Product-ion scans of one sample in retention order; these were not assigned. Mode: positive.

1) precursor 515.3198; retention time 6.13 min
259.0681 1
266.1486 2
275.1522 3
293.0456 1
313.2687 1
325.1764 1
326.1718 2
326.3076 5
331.2081 2
333.1770 1
357.2156 1
431.2858 1
513.3107 2
515.3204 100

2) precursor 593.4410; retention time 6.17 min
251.2002 24
309.2449 49
325.1678 46
325.2430 44
341.2275 34
343.1849 37
398.2275 24
398.7320 24
399.2402 25
406.2265 30
575.4199 26
590.3574 26
591.3943 100
591.8780 42

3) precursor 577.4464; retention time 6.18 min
223.1006 31
251.2045 37
252.2132 34
272.1295 42
309.2415 49
310.2426 32
325.2282 42
389.2241 35
406.2377 43
559.4374 70
573.3362 49
574.3477 100
574.8451 44
575.3920 80

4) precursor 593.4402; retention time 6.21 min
233.1933 21
251.2109 24
279.1947 15
325.2404 45
326.2236 19
331.2255 16
343.1808 26
398.2319 18
575.4329 29
576.4390 22
590.3798 20
591.2714 100
591.3893 69
591.8704 25

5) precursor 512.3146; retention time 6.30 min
237.0321 8
266.1488 61
275.1531 34
293.0584 18
295.1947 15
311.0697 6
313.2080 9
331.2182 15
384.1907 7
431.2831 44
431.7870 26
466.2888 17
466.7886 8
512.3143 100

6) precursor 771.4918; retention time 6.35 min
223.2115 1
233.1912 1
251.2021 5
309.2435 5
325.2399 17
326.2406 2
403.2769 2
479.2564 1
559.4359 2
575.4316 15
576.4323 3
591.4277 2
768.4902 1
771.4924 100

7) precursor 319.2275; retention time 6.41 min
179.0227 8
198.0443 11
219.1288 6
226.2150 10
238.1315 7
244.1696 6
268.1066 6
270.0620 9
271.1630 8
274.2367 6
283.1540 9
300.1232 7
317.1661 7
319.2238 100

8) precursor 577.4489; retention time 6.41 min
223.2079 19
234.2034 18
251.2076 32
309.2436 100
310.2559 25
325.2379 82
333.2352 16
343.1769 20
398.2446 20
517.3463 26
559.4363 61
560.4473 47
574.3766 20
575.3903 57

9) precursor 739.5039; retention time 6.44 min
251.2044 27
309.2440 62
310.2463 14
313.2746 9
325.2371 73
326.2435 16
375.2516 13
388.2828 17
405.2205 9
470.2554 9
559.4391 75
560.4363 33
737.4852 100
737.9881 28

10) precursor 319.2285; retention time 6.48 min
202.9997 3
251.1413 4
251.2405 4
253.1454 3
255.7790 4
257.1674 3
263.1304 3
266.1480 3
268.9841 3
271.1735 4
298.1718 4
301.1744 3
313.2053 3
319.2265 100

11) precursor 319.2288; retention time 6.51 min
217.0766 2
218.0827 2
225.1329 2
235.2483 1
254.1098 2
255.1152 2
256.9119 2
267.1264 1
268.1849 2
272.9188 2
290.2233 1
291.1580 2
311.1554 2
319.2271 100

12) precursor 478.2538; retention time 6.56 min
251.2048 9
263.1256 26
272.1295 11
307.1609 40
325.1724 80
326.1762 16
343.1815 100
344.1559 91
344.6536 38
345.1577 13
353.1592 11
397.2256 22
397.7263 14
478.2532 18

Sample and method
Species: Cyanobacteria
Instrument: microTOF LC
Preparation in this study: Crude extracts and 75% and 100% MeOH fractions after C8 chromatography; analysed by LC-MS on a microTOF LC instrument.
This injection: method: microTOF LC; material: culture extract; setting: freshwater
Dataset: Freshwater Cyanobacteria Crudes and Fractions University of Hawaii at Manoa
